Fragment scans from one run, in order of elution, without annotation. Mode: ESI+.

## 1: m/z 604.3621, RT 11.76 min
m/z 604.363; 999 / 300.120; 585 / 201.162; 338 / 558.363; 335 / 282.124; 266 / 559.361; 258 / 192.063; 247 / 189.165; 241 / 370.201; 219 / 586.360; 213 / 341.249; 205 / 149.134; 204 / 368.185; 201 / 199.149; 181 / 162.134; 176 / 219.176; 173 / 166.054; 168 / 105.073; 156 / 189.129; 154 / 369.184; 150 / 301.121; 147 / 295.236; 144

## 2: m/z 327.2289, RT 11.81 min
m/z 327.227; 999 / 325.217; 190 / 285.282; 133 / 222.862; 124 / 124.998; 121 / 264.192; 111 / 143.964; 99 / 267.231; 98 / 149.128; 96 / 287.140; 96 / 170.989; 93 / 192.875; 93 / 238.022; 93 / 96.092; 92 / 295.900; 89 / 136.113; 88 / 210.923; 88 / 110.032; 87 / 111.119; 87 / 212.855; 87 / 161.128; 85 / 193.052; 85

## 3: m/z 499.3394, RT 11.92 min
m/z 499.338; 999 / 160.040; 72 / 177.093; 68 / 171.007; 67 / 357.131; 65 / 275.958; 65 / 352.999; 65 / 496.346; 63 / 274.037; 61 / 131.087; 60 / 408.119; 60 / 433.165; 59 / 142.972; 58 / 320.195; 58 / 419.363; 58 / 184.899; 57 / 272.062; 57 / 400.319; 57 / 403.331; 57 / 440.873; 57 / 335.162; 56 / 481.196; 56

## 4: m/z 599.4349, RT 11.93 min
m/z 337.205; 999 / 319.193; 430 / 320.198; 209 / 355.210; 191 / 338.210; 170 / 159.116; 99 / 293.209; 81 / 321.222; 81 / 300.100; 76 / 451.238; 74 / 191.886; 69 / 211.110; 69 / 268.178; 69 / 321.280; 69 / 489.064; 68 / 163.148; 67 / 344.174; 66 / 137.096; 65 / 370.082; 65 / 101.095; 64 / 400.088; 64 / 439.321; 63

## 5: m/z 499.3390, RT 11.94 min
m/z 499.340; 999 / 155.013; 63 / 482.320; 50 / 375.316; 43 / 214.951; 42 / 247.037; 42 / 440.293; 42 / 193.083; 41 / 422.365; 41 / 276.136; 40 / 232.168; 40 / 298.185; 40 / 310.047; 40 / 239.082; 39 / 393.302; 39 / 171.077; 38 / 135.079; 37 / 212.913; 37 / 425.758; 37 / 123.117; 37 / 354.967; 37 / 479.301; 36

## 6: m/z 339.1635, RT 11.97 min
m/z 185.010; 999 / 170.996; 609 / 154.997; 559 / 140.984; 541 / 166.999; 527 / 167.035; 504 / 164.999; 461 / 130.999; 445 / 155.017; 438 / 132.995; 431 / 191.003; 424 / 174.993; 390 / 168.010; 378 / 153.021; 371 / 169.015; 357 / 209.013; 357 / 171.026; 353 / 176.985; 348 / 157.014; 325 / 189.007; 325 / 143.000; 320 / 165.022; 314

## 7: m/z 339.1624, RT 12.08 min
m/z 189.006; 999 / 174.990; 953 / 170.994; 625 / 184.989; 625 / 166.999; 621 / 198.999; 585 / 167.035; 574 / 176.989; 543 / 152.998; 539 / 181.050; 534 / 156.981; 519 / 191.000; 488 / 185.010; 486 / 153.019; 471 / 179.011; 458 / 142.997; 441 / 131.002; 392 / 169.020; 386 / 207.062; 348 / 159.012; 346 / 144.995; 334 / 197.010; 328

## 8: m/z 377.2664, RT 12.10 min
m/z 377.262; 999 / 136.040; 715 / 183.030; 449 / 170.996; 444 / 185.007; 402 / 174.991; 339 / 189.005; 324 / 130.999; 319 / 165.017; 292 / 142.999; 288 / 209.010; 282 / 140.992; 275 / 221.088; 273 / 191.000; 265 / 239.038; 265 / 335.155; 265 / 191.036; 258 / 169.016; 250 / 227.042; 250 / 126.982; 246 / 172.988; 243 / 113.059; 241

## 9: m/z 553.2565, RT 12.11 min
m/z 553.255; 999 / 536.335; 148 / 515.296; 145 / 535.317; 140 / 537.321; 119 / 419.187; 112 / 455.350; 105 / 517.314; 105 / 55.048; 93 / 195.068; 90 / 253.103; 90 / 128.044; 89 / 434.183; 86 / 143.017; 84 / 420.166; 84 / 129.087; 82 / 500.927; 82 / 133.103; 81 / 107.079; 80 / 285.157; 80 / 315.298; 80 / 137.131; 78

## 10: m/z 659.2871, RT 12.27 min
m/z 659.286; 999 / 392.280; 68 / 657.400; 58 / 639.297; 56 / 211.038; 46 / 336.131; 45 / 311.297; 40 / 98.980; 40 / 207.163; 40 / 335.661; 39 / 357.270; 39 / 387.271; 39 / 390.308; 39 / 637.313; 39 / 410.972; 38 / 174.984; 38 / 184.003; 38 / 320.764; 38 / 327.222; 37 / 345.204; 37 / 392.676; 37 / 109.103; 36

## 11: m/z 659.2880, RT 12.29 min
m/z 659.289; 999 / 391.157; 93 / 335.250; 83 / 445.102; 65 / 554.853; 65 / 323.200; 60 / 339.020; 60 / 561.371; 60 / 301.141; 59 / 545.101; 57 / 375.289; 56 / 526.191; 55 / 311.308; 53 / 337.187; 52 / 150.030; 52 / 141.055; 50 / 657.594; 50 / 155.072; 49 / 555.335; 49 / 656.481; 48 / 383.263; 48 / 650.059; 48

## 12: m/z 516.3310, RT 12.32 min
m/z 160.040; 999 / 238.070; 647 / 178.050; 581 / 134.061; 270 / 239.074; 147 / 196.061; 135 / 161.042; 118 / 132.046; 116 / 179.051; 111 / 456.316; 54 / 203.140; 51 / 306.094; 51 / 345.277; 50 / 194.084; 50 / 195.079; 49 / 388.221; 48 / 171.088; 47 / 389.742; 47 / 277.217; 46 / 217.034; 46 / 135.116; 45 / 169.006; 45

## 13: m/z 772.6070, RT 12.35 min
m/z 712.587; 999 / 772.604; 696 / 713.586; 460 / 255.207; 432 / 161.133; 364 / 184.075; 293 / 714.600; 210 / 695.578; 181 / 666.549; 179 / 165.095; 173 / 450.199; 144 / 392.278; 133 / 105.071; 126 / 123.079; 118 / 156.105; 117 / 488.267; 112 / 460.195; 105 / 731.352; 105 / 159.119; 104 / 229.196; 104 / 351.239; 102 / 489.294; 101

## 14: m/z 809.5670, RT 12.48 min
m/z 392.278; 999 / 418.295; 751 / 184.072; 451 / 419.296; 260 / 393.282; 241 / 136.038; 176 / 374.267; 113 / 154.048; 88 / 334.192; 87 / 400.281; 83 / 264.278; 66 / 204.067; 60 / 292.158; 59 / 333.254; 59 / 264.129; 58 / 236.085; 57 / 401.281; 57 / 420.293; 57 / 210.074; 51 / 394.287; 50 / 807.599; 49 / 314.335; 48

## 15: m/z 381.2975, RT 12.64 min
m/z 189.006; 999 / 185.010; 797 / 170.995; 752 / 174.990; 681 / 187.007; 470 / 199.025; 454 / 142.999; 427 / 153.021; 407 / 167.037; 390 / 131.001; 373 / 181.051; 343 / 157.018; 300 / 199.000; 299 / 203.021; 290 / 213.042; 286 / 191.003; 279 / 172.989; 275 / 132.998; 273 / 195.067; 271 / 337.168; 240 / 156.979; 233 / 184.985; 229

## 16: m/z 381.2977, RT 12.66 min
m/z 185.011; 999 / 170.996; 930 / 174.990; 774 / 189.006; 641 / 187.006; 502 / 199.026; 496 / 199.003; 435 / 153.022; 405 / 184.986; 399 / 203.020; 353 / 157.017; 334 / 172.990; 323 / 181.053; 320 / 131.001; 311 / 167.035; 286 / 140.991; 275 / 154.999; 274 / 176.986; 261 / 156.979; 257 / 143.000; 251 / 191.002; 236 / 169.018; 222

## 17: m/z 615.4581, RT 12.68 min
m/z 613.439; 999 / 615.454; 931 / 299.138; 522 / 166.050; 300 / 336.179; 224 / 148.039; 223 / 335.220; 208 / 319.224; 196 / 597.446; 196 / 599.467; 177 / 337.238; 163 / 336.238; 151 / 349.258; 151 / 513.197; 139 / 355.210; 137 / 317.208; 131 / 354.193; 125 / 334.212; 114 / 335.792; 110 / 342.980; 110 / 595.442; 110 / 319.111; 107

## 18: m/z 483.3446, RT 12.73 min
m/z 483.345; 999 / 319.259; 401 / 227.101; 247 / 308.002; 232 / 174.985; 229 / 366.031; 220 / 274.956; 218 / 329.000; 205 / 329.152; 203 / 254.944; 191 / 264.940; 171 / 186.066; 169 / 276.961; 168 / 296.991; 166 / 353.010; 163 / 403.230; 163 / 405.083; 159 / 481.352; 159 / 339.008; 156 / 320.267; 154 / 440.054; 154 / 481.372; 152

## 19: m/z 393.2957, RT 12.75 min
m/z 136.040; 999 / 173.008; 179 / 184.980; 160 / 174.996; 156 / 331.179; 136 / 391.306; 134 / 154.052; 130 / 175.055; 125 / 121.102; 109 / 316.994; 107 / 374.263; 107 / 142.013; 104 / 167.043; 104 / 202.993; 104 / 58.051; 103 / 155.013; 103 / 391.200; 103 / 188.072; 101 / 116.984; 100 / 119.087; 100 / 173.125; 100 / 164.112; 98

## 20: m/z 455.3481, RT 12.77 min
m/z 455.348; 999 / 172.049; 736 / 246.077; 483 / 305.282; 461 / 160.040; 396 / 175.155; 318 / 199.115; 285 / 371.168; 259 / 364.102; 253 / 307.996; 247 / 165.092; 243 / 264.270; 230 / 372.230; 230 / 453.254; 220 / 180.098; 217 / 231.136; 214 / 251.238; 211 / 213.087; 208 / 200.072; 204 / 109.109; 201 / 147.116; 201 / 193.061; 201

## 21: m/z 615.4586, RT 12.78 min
m/z 615.459; 999 / 613.446; 670 / 337.235; 222 / 315.193; 123 / 321.240; 118 / 335.213; 105 / 235.106; 99 / 319.225; 97 / 599.459; 96 / 263.241; 92 / 576.369; 89 / 97.032; 86 / 228.109; 86 / 543.732; 83 / 135.121; 82 / 341.234; 82 / 354.194; 82 / 375.193; 74 / 478.270; 74 / 596.438; 74 / 469.788; 73 / 331.084; 72

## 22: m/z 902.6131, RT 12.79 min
m/z 492.311; 999 / 493.314; 350 / 339.267; 178 / 321.255; 102 / 355.261; 101 / 508.305; 100 / 340.269; 100 / 866.592; 93 / 309.256; 86 / 357.277; 85 / 864.583; 85 / 236.094; 85 / 494.317; 72 / 136.040; 67 / 510.309; 65 / 490.286; 65 / 358.283; 56 / 509.314; 54 / 865.580; 50 / 396.215; 45 / 848.598; 43 / 310.268; 40

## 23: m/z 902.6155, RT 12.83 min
m/z 492.311; 999 / 339.270; 209 / 357.277; 205 / 493.314; 179 / 508.302; 104 / 849.583; 78 / 494.317; 76 / 309.259; 74 / 201.171; 70 / 510.316; 69 / 355.259; 67 / 356.255; 65 / 865.579; 63 / 509.309; 62 / 340.272; 58 / 712.521; 51 / 864.580; 50 / 358.273; 49 / 337.256; 45 / 149.134; 44 / 884.598; 43 / 339.346; 41

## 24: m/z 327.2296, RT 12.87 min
m/z 327.229; 999 / 192.878; 202 / 234.898; 127 / 215.892; 116 / 148.091; 106 / 245.200; 104 / 263.889; 94 / 164.053; 90 / 256.259; 84 / 145.107; 83 / 218.997; 83 / 95.090; 82 / 245.038; 82 / 117.954; 80 / 132.090; 80 / 285.275; 80 / 159.116; 76 / 221.869; 76 / 225.072; 74 / 93.073; 72 / 199.227; 72 / 239.885; 72

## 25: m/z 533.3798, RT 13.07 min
m/z 407.311; 999 / 408.314; 351 / 533.381; 336 / 464.268; 222 / 236.012; 108 / 275.275; 102 / 310.113; 101 / 420.276; 99 / 431.108; 99 / 98.962; 98 / 311.000; 97 / 95.086; 95 / 144.120; 95 / 211.153; 95 / 264.032; 95 / 315.704; 95 / 444.160; 95 / 349.000; 92 / 420.806; 90 / 460.294; 90 / 166.063; 87 / 273.257; 87

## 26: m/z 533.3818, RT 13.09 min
m/z 407.311; 999 / 395.091; 261 / 533.382; 222 / 420.308; 197 / 464.274; 180 / 409.327; 157 / 395.165; 146 / 531.243; 141 / 268.956; 119 / 389.299; 117 / 251.036; 113 / 136.042; 110 / 280.943; 110 / 250.259; 108 / 114.091; 106 / 417.871; 106 / 165.025; 105 / 337.254; 103 / 408.375; 103 / 341.010; 100 / 407.718; 100 / 163.148; 97

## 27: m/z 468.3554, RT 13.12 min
m/z 468.358; 999 / 305.288; 278 / 186.062; 254 / 168.052; 236 / 192.876; 225 / 164.149; 210 / 355.202; 207 / 147.113; 201 / 195.040; 198 / 109.100; 195 / 187.126; 195 / 381.246; 195 / 342.292; 192 / 144.899; 189 / 189.022; 189 / 399.130; 189 / 417.050; 189 / 172.004; 186 / 213.058; 186 / 229.155; 183 / 179.067; 180 / 112.954; 177

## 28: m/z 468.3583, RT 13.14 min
m/z 468.360; 999 / 305.280; 475 / 262.866; 384 / 109.107; 344 / 186.069; 321 / 193.025; 316 / 281.113; 316 / 313.271; 312 / 464.251; 312 / 294.312; 298 / 112.113; 294 / 231.175; 294 / 128.021; 289 / 252.174; 289 / 384.054; 289 / 179.040; 285 / 149.138; 280 / 159.023; 280 / 236.116; 280 / 260.092; 280 / 201.167; 276 / 327.136; 271

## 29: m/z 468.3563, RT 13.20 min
m/z 468.358; 999 / 305.280; 206 / 186.064; 137 / 187.072; 79 / 174.990; 68 / 343.193; 67 / 168.059; 65 / 362.208; 64 / 187.008; 62 / 379.209; 62 / 429.167; 57 / 429.276; 57 / 183.049; 54 / 157.107; 52 / 143.993; 51 / 175.006; 51 / 179.008; 51 / 208.068; 51 / 227.113; 50 / 177.091; 49 / 245.065; 49 / 354.382; 49

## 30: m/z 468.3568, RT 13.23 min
m/z 468.361; 999 / 201.022; 177 / 305.277; 173 / 186.066; 155 / 362.221; 148 / 381.200; 127 / 192.181; 112 / 122.024; 100 / 211.078; 98 / 343.189; 96 / 359.316; 96 / 185.129; 94 / 466.539; 94 / 211.127; 91 / 164.012; 89 / 98.033; 87 / 130.160; 87 / 204.019; 87 / 159.099; 86 / 169.032; 86 / 247.077; 86 / 177.011; 83

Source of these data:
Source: Homo sapiens
Mass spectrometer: maXis
Study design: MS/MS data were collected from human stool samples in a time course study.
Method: maXis instrument, MS/MS
Material: stool
Project: Human Stool Study from Human Stool
